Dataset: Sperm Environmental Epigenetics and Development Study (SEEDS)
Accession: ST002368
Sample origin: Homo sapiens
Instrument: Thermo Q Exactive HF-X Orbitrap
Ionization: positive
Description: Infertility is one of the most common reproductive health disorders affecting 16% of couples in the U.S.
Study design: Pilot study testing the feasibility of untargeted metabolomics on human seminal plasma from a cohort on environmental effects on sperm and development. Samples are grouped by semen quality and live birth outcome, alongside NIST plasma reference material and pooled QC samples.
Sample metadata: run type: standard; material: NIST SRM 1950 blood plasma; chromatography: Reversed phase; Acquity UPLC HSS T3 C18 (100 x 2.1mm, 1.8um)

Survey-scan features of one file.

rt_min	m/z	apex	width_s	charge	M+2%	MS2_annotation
16.44	367.282	3.2e7	4	-	-
16.44	168.980	3.0e7	15	-	-
16.44	129.030	2.5e7	7	-	-
16.47	399.251	5.9e7	4	-	-
16.47	120.979	3.9e7	9	-	-
16.49	375.250	6.4e7	4	-	-
16.49	164.985	4.7e7	20	-	-
16.49	466.329	2.8e7	4	-	-	C23H48NO6P [M+H]+
16.49	405.298	2.2e7	9	-	-
16.49	199.011	2.0e7	27	-	-
16.49	151.005	1.5e7	27	1	-
16.54	469.329	1.2e7	10	1	-	C28H46NaO4+
16.56	561.413	1.1e7	7	1	-
16.58	381.298	5.4e8	4	-	-
16.58	455.334	1.6e7	4	-	-
16.61	167.983	5.2e7	20	-	-
16.61	122.975	1.9e7	31	-	-
16.61	453.319	1.6e7	5	-	-
16.63	87.081	9.4e7	36	-	-
16.63	118.123	6.7e7	23	-	-
16.63	129.030	3.0e7	16	-	-
16.63	83.060	1.7e7	31	-	-
16.63	161.057	1.2e7	115	1	-
16.66	369.209	1.6e7	4	-	-
16.66	491.371	1.4e7	10	1	-
16.68	381.297	2.0e9	4	1	3
16.68	341.305	4.4e8	4	1	2
16.68	359.315	2.6e8	4	1	-
16.68	267.268	4.3e7	4	-	-	C18H35O+
16.68	739.606	3.4e7	4	1	-
16.68	104.107	2.3e7	33	-	-
16.68	299.294	2.0e7	4	-	-	C19H39O2+
16.68	376.342	1.6e7	4	-	-	C21H46NO4+
16.68	369.300	1.5e7	4	-	-
16.68	95.086	1.4e7	5	-	-
16.75	166.985	1.1e8	7	-	-
16.78	164.985	5.2e7	11	-	-
16.78	101.096	2.7e7	93	-	-
16.78	151.005	1.6e7	9	-	-
16.78	121.987	1.5e7	9	-	-
16.83	118.123	6.8e7	14	-	-
16.83	134.118	4.7e7	7	-	-
16.85	121.987	1.7e7	6	-	-
16.88	413.266	4.7e8	5	1	-
16.88	391.284	8.9e7	5	-	-
16.88	87.081	8.8e7	4	-	-
16.88	181.050	6.5e7	5	-	-
16.88	163.039	6.2e7	5	-	-
16.88	168.980	5.1e7	9	-	-
16.88	199.011	2.8e7	12	-	-
16.88	104.107	2.2e7	12	-	-
16.88	153.006	1.2e7	15	-	-
16.90	341.245	1.8e8	5	-	-	C21H34NaO2+
16.90	319.263	7.9e7	5	-	-
16.90	393.298	7.5e7	5	-	-
16.90	122.975	2.8e7	14	-	-
16.93	87.080	9.2e7	17	-	-
16.93	83.060	2.0e7	15	-	-
16.93	192.008	1.8e7	42	-	-
16.93	157.084	1.6e7	17	-	-
16.93	108.081	1.2e7	18	-	-
17.01	619.491	2.1e7	6	1	7
17.03	87.080	8.8e7	8	-	-
17.03	367.261	6.7e7	4	-	-
17.03	173.029	1.6e7	27	-	-
17.05	121.987	2.1e7	13	-	-
17.08	118.123	8.8e7	18	-	-
17.08	299.139	7.9e7	5	1	-
17.08	134.118	5.4e7	13	-	-
17.08	583.255	5.3e7	5	1	-
17.08	585.271	2.2e7	5	-	-
17.08	288.290	1.9e7	95	-	-
17.08	645.292	1.5e7	5	1	-
17.08	607.253	1.3e7	5	-	-
17.08	613.266	1.3e7	5	1	-	C34H37N4O7+
17.08	581.240	1.2e7	5	1	-
17.10	166.985	1.7e8	21	1	-
17.10	167.983	1.1e8	21	-	-
17.10	122.975	3.2e7	11	-	-
17.10	192.008	2.3e7	10	-	-
17.10	157.084	1.8e7	10	-	-
17.14	151.005	1.9e7	23	-	-
17.14	74.096	1.7e7	38	-	-
17.17	104.107	2.2e7	24	-	-
17.20	134.118	5.5e7	8	-	-
17.25	441.298	1.0e8	11	1	4
17.25	120.979	1.0e8	9	-	-
17.25	118.123	9.7e7	15	-	-
17.25	168.980	7.8e7	23	-	-
17.25	199.011	4.2e7	23	-	-
17.25	122.975	3.9e7	14	-	-
17.25	192.009	2.8e7	9	-	-
17.25	83.060	2.6e7	21	-	-
17.25	153.006	2.0e7	23	-	-
17.25	419.316	1.2e7	9	1	-	C26H43O4+
17.28	108.081	1.6e7	21	-	-
17.30	87.081	7.3e7	6	-	-
17.33	120.980	9.5e7	10	-	-
17.41	120.979	1.0e8	9	-	-
17.41	168.980	8.2e7	17	-	-
17.41	164.985	5.6e7	17	-	-
17.41	199.011	4.5e7	17	-	-
17.41	129.030	2.8e7	40	-	-
17.41	153.006	2.0e7	14	-	-
17.44	192.008	3.1e7	13	-	-
17.44	675.544	2.7e7	5	-	-	SM 32:1;O2, C37H75N2O6P [M+H]+
17.54	701.560	3.9e7	5	1	9	SM 34:2;O2, C39H77N2O6P [M+H]+
17.54	723.542	2.5e7	5	1	-	C39H77N2NaO6P+
17.54	379.742	1.4e7	5	2	-
17.54	379.243	1.3e7	5	1	-
17.59	118.123	1.0e8	22	-	-
17.59	153.006	2.1e7	13	-	-
17.59	151.005	1.7e7	27	1	-
17.59	123.993	1.2e7	46	-	-
17.62	120.979	1.1e8	9	-	-
17.62	134.118	6.1e7	33	-	-
17.62	164.985	5.8e7	8	-	-
17.62	192.008	3.5e7	13	-	-
17.62	121.987	3.0e7	38	-	-
17.62	101.096	2.4e7	123	-	-
17.62	469.329	1.5e7	6	1	-
17.64	199.011	4.6e7	8	-	-
17.64	689.560	3.0e7	6	-	-
17.64	104.107	2.5e7	27	1	-
17.64	157.084	1.9e7	22	-	-
17.67	469.365	3.4e7	6	1	-
17.67	429.373	1.4e7	6	-	-	C29H49O2+
17.70	166.985	2.3e8	38	1	38
17.70	129.030	2.8e7	34	-	-
17.72	134.118	5.5e7	6	-	-
17.72	122.975	3.8e7	11	-	-
17.75	164.985	5.7e7	20	-	-
17.78	167.983	1.5e8	36	-	-
17.78	120.980	1.1e8	22	-	-
17.78	118.123	1.0e8	19	-	-
17.78	199.011	4.9e7	6	-	-
17.78	122.975	4.3e7	27	-	-
17.78	83.060	2.8e7	44	-	-
17.78	108.081	1.8e7	50	-	-
17.86	703.576	6.5e7	6	1	10
17.88	168.980	7.5e7	6	-	-
17.88	725.557	2.2e7	8	1	-
17.91	120.979	9.7e7	5	-	-
17.93	118.123	8.9e7	6	-	-
17.93	87.081	7.3e7	6	-	-
17.96	166.985	2.2e8	8	-	-
17.96	199.011	4.8e7	15	-	-
17.96	782.570	3.0e7	5	1	12
17.96	804.552	1.3e7	8	1	-
17.98	120.979	1.1e8	11	-	-
17.98	729.591	1.7e7	5	1	-	SM 36:2;O2, C41H81N2O6P [M+H]+
18.03	134.118	5.4e7	9	-	-
18.03	122.975	4.5e7	14	-	-
18.03	732.554	2.6e7	5	1	-
18.03	754.536	1.2e7	5	-	-
18.06	168.980	9.2e7	16	-	-
18.06	118.123	8.7e7	12	-	-
18.06	192.008	3.8e7	34	-	-
18.06	121.987	3.1e7	16	-	-
18.06	153.006	2.2e7	26	-	-
18.09	806.570	3.2e7	9	1	14	C46H81NO8P+
18.09	828.552	1.2e7	5	1	-
18.14	782.570	9.4e7	6	1	13
18.14	804.552	2.1e7	6	1	-
18.19	758.570	1.6e8	6	1	12	C42H81NO8P+
18.19	87.081	5.0e7	11	-	-
18.19	780.552	2.8e7	8	1	-	C42H80NO8P [M+Na]+
18.19	408.248	1.3e7	6	2	-
18.27	166.985	2.5e8	17	-	-
18.27	167.983	1.3e8	17	-	-
18.27	120.980	1.3e8	21	-	-
18.27	118.123	8.9e7	16	-	-
18.27	199.011	5.3e7	25	-	-
18.27	134.118	5.2e7	15	-	-
18.27	122.975	4.7e7	20	-	-
18.27	121.987	3.1e7	20	-	-
18.27	153.006	2.5e7	20	-	-
18.27	808.586	2.5e7	6	1	14
18.35	784.586	4.7e7	11	1	12
18.35	192.009	4.0e7	6	-	-
18.40	168.980	9.7e7	14	-	-
18.40	164.985	5.8e7	27	-	-
18.40	731.607	1.4e7	7	1	10	SM 36:1;O2, C41H83N2O6P [M+H]+
18.42	766.575	1.2e7	7	1	-	C44H81NO7P+
18.45	369.351	2.8e8	4	1	-
18.45	756.552	8.8e7	4	-	-
18.45	734.570	6.4e7	4	1	-
18.45	806.568	2.9e7	6	1	-
18.47	764.557	5.9e7	4	-	-	C42H80NO7P [M+Na]+
18.47	742.575	3.6e7	4	1	-	PC O-34:3, C42H80NO7P [M+H]+
18.47	794.568	2.1e7	6	-	-	C43H82NNaO8P+
18.47	772.586	1.5e7	6	1	-	C43H83NO8P+
18.47	832.584	1.1e7	4	1	-	C46H84NO8P [M+Na]+
18.50	168.980	1.1e8	6	-	-
18.50	810.602	1.2e7	6	1	13	PC 38:4, C46H84NO8P [M+H]+
18.52	118.123	9.2e7	8	-	-
18.52	151.005	1.8e7	51	-	-
18.52	768.591	1.7e7	6	1	-	PC O-36:4, C44H82NO7P [M+H]+
18.59	760.586	7.0e7	6	1	12	C42H82NO8P [M+H]+
18.59	782.568	1.8e7	6	1	-	C42H82NNaO8P+
18.62	164.985	6.3e7	8	-	-
18.62	121.987	3.4e7	9	-	-
18.62	134.959	2.3e7	108	-	-
18.65	120.979	1.3e8	6	-	-
18.67	168.980	1.2e8	11	-	-
18.67	122.975	5.7e7	14	-	-
18.67	192.009	4.8e7	17	-	-
18.67	129.030	2.7e7	12	-	-
18.67	201.007	2.5e7	15	-	-
18.67	159.982	1.9e7	32	-	-
18.67	108.081	1.6e7	11	-	-
18.67	794.607	1.3e7	6	1	-	PC O-38:5, C46H84NO7P [M+H]+
18.70	120.980	1.4e8	9	-	-
18.70	87.081	7.2e7	9	-	-
18.75	810.602	4.5e7	6	1	14	C46H84NO8P [M+H]+
18.75	832.584	1.2e7	6	1	-
18.80	786.602	7.6e7	6	1	13	C44H85NO8P+
18.80	808.584	1.8e7	8	1	-
18.88	121.987	3.9e7	16	-	-
18.91	120.980	1.6e8	9	-	-
18.91	168.980	1.3e8	16	-	-
18.91	164.985	7.6e7	17	-	-
18.91	199.011	6.7e7	25	-	-
18.91	134.118	5.8e7	17	-	-
18.91	129.030	3.0e7	14	-	-
18.93	118.123	1.0e8	25	-	-
18.93	122.975	6.7e7	19	-	-
18.93	153.006	3.1e7	11	-	-
18.93	134.959	2.7e7	19	-	-
18.99	134.118	6.1e7	11	-	-
18.99	663.496	4.0e7	6	1	-
18.99	133.035	2.0e7	33	-	-
19.07	812.617	2.4e7	8	1	14	PC 38:3, C46H86NO8P [M+H]+
19.07	685.436	2.4e7	6	1	11
19.07	663.454	1.4e7	6	1	-	C42H64O4P+
19.09	639.497	1.3e7	6	1	-
19.14	118.123	9.6e7	8	-	-
19.17	166.985	3.7e8	30	1	39
19.17	167.983	1.6e8	30	-	-
19.17	164.985	8.7e7	20	-	-
19.17	199.011	7.5e7	13	-	-
19.17	122.975	7.1e7	11	-	-
19.17	134.118	6.2e7	10	-	-
19.17	192.009	4.8e7	22	-	-
19.17	153.006	3.4e7	19	-	-
19.17	129.030	3.1e7	19	-	-
19.17	134.959	3.1e7	14	-	-
19.17	201.007	3.1e7	39	-	-
19.17	151.005	2.5e7	47	-	-
19.17	159.982	2.2e7	39	-	-
19.20	118.123	1.0e8	17	-	-
19.22	589.481	1.8e7	6	1	-
19.25	663.497	3.0e7	6	1	-
19.33	133.035	2.5e7	16	-	-
19.36	788.617	1.8e7	8	1	14	C44H87NO8P+
19.38	639.497	8.0e7	6	1	9
